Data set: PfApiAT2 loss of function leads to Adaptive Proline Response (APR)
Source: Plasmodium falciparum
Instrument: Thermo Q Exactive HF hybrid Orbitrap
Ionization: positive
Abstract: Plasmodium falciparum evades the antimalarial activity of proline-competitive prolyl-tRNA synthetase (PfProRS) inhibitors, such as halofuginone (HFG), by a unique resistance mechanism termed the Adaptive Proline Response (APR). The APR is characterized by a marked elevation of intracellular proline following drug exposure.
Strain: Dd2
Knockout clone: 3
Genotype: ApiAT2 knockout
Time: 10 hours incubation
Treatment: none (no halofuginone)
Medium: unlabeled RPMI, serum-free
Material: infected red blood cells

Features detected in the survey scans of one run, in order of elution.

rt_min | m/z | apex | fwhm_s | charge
12.02 | 131.162 | 6.3e5 | 91 | -
12.04 | 102.128 | 1.8e6 | 5 | -
12.04 | 72.081 | 1.3e6 | 2 | -
12.04 | 187.218 | 3.0e5 | 4 | -
12.04 | 146.159 | 4.4e5 | 6 | -
12.04 | 214.081 | 4.2e5 | 9 | -
12.06 | 214.099 | 3.3e5 | 4 | -
12.07 | 186.213 | 5.8e5 | 8 | -
12.07 | 72.081 | 1.4e6 | 2 | -
12.08 | 75.100 | 9.2e5 | 1 | -
12.09 | 214.099 | 3.1e5 | 13 | -
12.09 | 118.086 | 1.3e6 | 6 | -
12.09 | 72.081 | 1.3e6 | 2 | -
12.10 | 186.214 | 5.8e5 | 7 | -
12.10 | 187.218 | 3.0e5 | 3 | -
12.12 | 72.081 | 1.3e6 | 2 | -
12.13 | 187.218 | 2.8e5 | 2 | -
12.14 | 118.086 | 1.2e6 | 2 | -
12.14 | 124.087 | 4.4e5 | 2 | -
12.15 | 705.713 | 2.9e5 | 1 | -
12.16 | 102.128 | 1.8e6 | 8 | -
12.16 | 124.087 | 4.1e5 | 1 | 1
12.17 | 146.160 | 3.7e5 | 3 | -
12.18 | 187.218 | 2.6e5 | 2 | -
12.19 | 216.096 | 2.5e5 | 18 | -
12.21 | 72.081 | 1.5e6 | 4 | -
12.21 | 202.216 | 2.8e6 | 325 | -
12.21 | 125.986 | 1.3e6 | 13 | -
12.21 | 131.162 | 6.5e5 | 2 | -
12.21 | 124.087 | 4.3e5 | 12 | -
12.21 | 146.159 | 3.9e5 | 4 | -
12.21 | 187.218 | 2.7e5 | 6 | -
12.23 | 118.086 | 1.3e6 | 4 | -
12.23 | 72.081 | 1.3e6 | 2 | -
12.23 | 146.159 | 3.8e5 | 35 | -
12.25 | 186.215 | 4.6e5 | 3 | -
12.26 | 72.081 | 1.3e6 | 1 | -
12.27 | 214.100 | 3.6e5 | 12 | -
12.29 | 72.081 | 1.3e6 | 3 | -
12.29 | 131.118 | 2.6e5 | 13 | -
12.30 | 102.128 | 1.7e6 | 4 | -
12.30 | 112.112 | 1.0e6 | 2 | -
12.30 | 118.086 | 1.2e6 | 4 | -
12.32 | 187.218 | 2.8e5 | 2 | -
12.33 | 216.096 | 2.7e5 | 18 | -
12.34 | 215.088 | 2.9e5 | 37 | -
12.34 | 102.128 | 1.7e6 | 7 | -
12.35 | 72.081 | 1.2e6 | 1 | -
12.35 | 186.213 | 5.4e5 | 5 | -
12.37 | 112.112 | 1.1e6 | 4 | -
12.37 | 84.960 | 4.4e5 | 4 | -
12.37 | 72.081 | 1.2e6 | 1 | -
12.37 | 125.986 | 1.2e6 | 18 | -
12.37 | 124.087 | 4.7e5 | 3 | -
12.37 | 143.997 | 3.4e5 | 19 | -
12.38 | 131.162 | 6.5e5 | 22 | -
12.38 | 217.107 | 4.8e5 | 219 | -
12.39 | 187.218 | 2.7e5 | 1 | -
12.40 | 112.112 | 9.5e5 | 2 | -
12.40 | 84.960 | 4.2e5 | 5 | -
12.40 | 72.081 | 1.2e6 | 3 | -
12.42 | 187.218 | 2.7e5 | 2 | -
12.43 | 118.086 | 1.3e6 | 6 | -
12.43 | 124.087 | 3.6e5 | 3 | 1
12.44 | 72.081 | 1.2e6 | 2 | -
12.44 | 214.100 | 3.9e5 | 33 | -
12.45 | 187.218 | 2.6e5 | 2 | -
12.45 | 118.087 | 1.2e6 | 1 | -
12.46 | 102.128 | 1.6e6 | 3 | -
12.47 | 124.087 | 4.7e5 | 15 | -
12.48 | 187.218 | 3.0e5 | 2 | -
12.49 | 186.230 | 6.6e5 | 84 | -
12.49 | 146.160 | 2.9e5 | 20 | -
12.49 | 296.045 | 2.6e5 | 44 | -
12.50 | 215.088 | 3.0e5 | 9 | -
12.51 | 187.218 | 3.0e5 | 3 | -
12.52 | 118.086 | 1.2e6 | 3 | -
12.52 | 186.213 | 5.4e5 | 13 | -
12.53 | 141.958 | 1.8e6 | 6 | -
12.53 | 184.986 | 2.8e5 | 4 | -
12.54 | 72.081 | 1.2e6 | 5 | -
12.55 | 102.128 | 1.7e6 | 7 | -
12.55 | 186.213 | 5.3e5 | 5 | -
12.58 | 214.098 | 3.3e5 | 31 | -
12.58 | 187.218 | 3.1e5 | 2 | -
12.59 | 118.086 | 1.2e6 | 6 | -
12.60 | 187.218 | 2.7e5 | 2 | -
12.61 | 72.081 | 1.0e6 | 1 | -
12.62 | 112.112 | 8.6e5 | 2 | -
12.63 | 141.958 | 1.2e6 | 11 | -
12.63 | 187.218 | 2.6e5 | 4 | -
12.63 | 72.081 | 1.3e6 | 3 | -
12.63 | 125.986 | 1.2e6 | 5 | -
12.63 | 118.086 | 1.2e6 | 3 | -
12.63 | 186.213 | 6.1e5 | 5 | -
12.67 | 186.213 | 4.5e5 | 7 | -
12.67 | 215.088 | 2.9e5 | 3 | -
12.67 | 163.133 | 2.0e6 | 241 | -
12.67 | 118.086 | 1.1e6 | 2 | -
12.68 | 72.081 | 1.1e6 | 4 | -
12.71 | 118.086 | 1.1e6 | 3 | -
12.73 | 102.128 | 1.5e6 | 3 | -
12.73 | 72.081 | 1.2e6 | 3 | -
12.73 | 216.096 | 2.9e5 | 39 | -
12.74 | 124.087 | 3.8e5 | 4 | -
12.78 | 214.081 | 2.6e5 | 1 | -
12.79 | 102.128 | 1.5e6 | 1 | -
12.79 | 124.087 | 3.4e5 | 2 | -
12.80 | 125.986 | 9.6e5 | 8 | -
12.80 | 760.311 | 3.7e5 | 4 | 3
12.80 | 760.422 | 3.4e5 | 5 | -
12.80 | 84.960 | 4.3e5 | 28 | -
12.81 | 147.168 | 3.1e6 | 14 | -
12.81 | 118.086 | 1.2e6 | 14 | -
12.81 | 186.214 | 4.9e5 | 9 | -
12.82 | 125.986 | 1.0e6 | 4 | -
12.82 | 72.081 | 1.0e6 | 3 | -
12.85 | 72.081 | 1.1e6 | 9 | -
12.87 | 186.213 | 5.9e5 | 14 | -
12.87 | 214.079 | 4.4e5 | 36 | -
12.89 | 187.218 | 2.9e5 | 2 | -
12.91 | 112.112 | 7.6e5 | 4 | -
12.91 | 102.128 | 1.4e6 | 1 | -
12.94 | 125.986 | 9.7e5 | 7 | -
12.95 | 187.218 | 2.7e5 | 2 | -
12.96 | 112.112 | 8.6e5 | 5 | -
12.97 | 72.081 | 9.4e5 | 2 | 1
12.98 | 102.128 | 1.5e6 | 5 | -
13.01 | 72.081 | 1.1e6 | 4 | -
13.01 | 187.218 | 2.8e5 | 4 | -
13.03 | 186.213 | 5.1e5 | 6 | -
13.03 | 102.128 | 1.6e6 | 5 | -
13.04 | 75.100 | 8.1e5 | 2 | -
13.05 | 112.112 | 7.9e5 | 10 | -
13.06 | 118.086 | 1.2e6 | 5 | -
13.06 | 159.969 | 1.0e6 | 4 | -
13.06 | 186.214 | 5.7e5 | 5 | -
13.06 | 184.986 | 3.7e5 | 2 | -
13.06 | 143.959 | 3.2e5 | 1 | -
13.06 | 113.964 | 2.6e5 | 2 | -
13.08 | 187.218 | 3.1e5 | 2 | -
13.08 | 125.986 | 9.8e5 | 17 | 1
13.08 | 186.213 | 5.3e5 | 5 | -
13.08 | 146.159 | 2.7e5 | 24 | -
13.08 | 102.128 | 1.6e6 | 3 | -
13.08 | 72.081 | 9.9e5 | 6 | -
13.12 | 187.218 | 2.7e5 | 3 | -
13.16 | 186.214 | 4.5e5 | 2 | -
13.16 | 214.081 | 3.8e5 | 3 | -
13.18 | 102.128 | 1.6e6 | 6 | -
13.21 | 72.081 | 8.7e5 | 4 | -
13.21 | 216.096 | 2.5e5 | 13 | -
13.24 | 118.086 | 1.1e6 | 4 | -
13.24 | 184.986 | 3.1e5 | 5 | -
13.24 | 187.218 | 2.9e5 | 5 | -
13.25 | 124.087 | 3.5e5 | 6 | -
13.25 | 186.213 | 5.9e5 | 9 | -
13.25 | 102.128 | 1.6e6 | 4 | -
13.26 | 72.081 | 9.1e5 | 2 | -
13.26 | 130.142 | 2.7e5 | 18 | -
13.29 | 158.154 | 3.7e5 | 154 | -
13.30 | 118.086 | 1.1e6 | 3 | -
13.31 | 72.081 | 9.2e5 | 3 | -
13.31 | 186.213 | 5.5e5 | 7 | -
13.31 | 84.960 | 4.5e5 | 62 | -
13.31 | 216.096 | 2.9e5 | 30 | -
13.31 | 125.986 | 1.0e6 | 6 | -
13.31 | 112.112 | 8.5e5 | 12 | -
13.31 | 118.065 | 7.9e5 | 166 | -
13.31 | 124.087 | 3.5e5 | 5 | -
13.33 | 279.686 | 1.6e6 | 9 | -
13.33 | 187.218 | 2.8e5 | 7 | -
13.35 | 102.128 | 1.6e6 | 6 | -
13.35 | 280.187 | 5.9e5 | 9 | 2
13.35 | 118.086 | 1.1e6 | 3 | -
13.36 | 72.081 | 9.6e5 | 4 | -
13.37 | 186.213 | 5.6e5 | 7 | -
13.37 | 124.087 | 3.3e5 | 5 | -
13.39 | 214.079 | 3.8e5 | 33 | -
13.40 | 129.139 | 3.1e6 | 15 | -
13.40 | 186.213 | 5.4e5 | 5 | -
13.41 | 102.128 | 1.5e6 | 6 | -
13.41 | 72.081 | 8.4e5 | 2 | -
13.42 | 187.218 | 2.7e5 | 4 | -
13.45 | 118.086 | 1.1e6 | 3 | -
13.45 | 124.087 | 3.1e5 | 5 | -
13.46 | 215.088 | 2.9e5 | 7 | -
13.46 | 187.218 | 2.6e5 | 2 | -
13.48 | 72.081 | 8.4e5 | 4 | -
13.49 | 118.086 | 1.1e6 | 2 | -
13.49 | 125.986 | 9.0e5 | 6 | -
13.49 | 131.162 | 6.8e5 | 28 | -
13.49 | 83.060 | 3.2e5 | 50 | -
13.49 | 187.218 | 2.7e5 | 2 | -
13.50 | 102.128 | 1.5e6 | 3 | -
13.51 | 141.958 | 3.2e6 | 5 | -
13.51 | 184.986 | 3.8e5 | 4 | -
13.51 | 186.213 | 6.3e5 | 10 | -
13.51 | 214.079 | 4.0e5 | 11 | -
13.53 | 187.218 | 2.6e5 | 2 | -
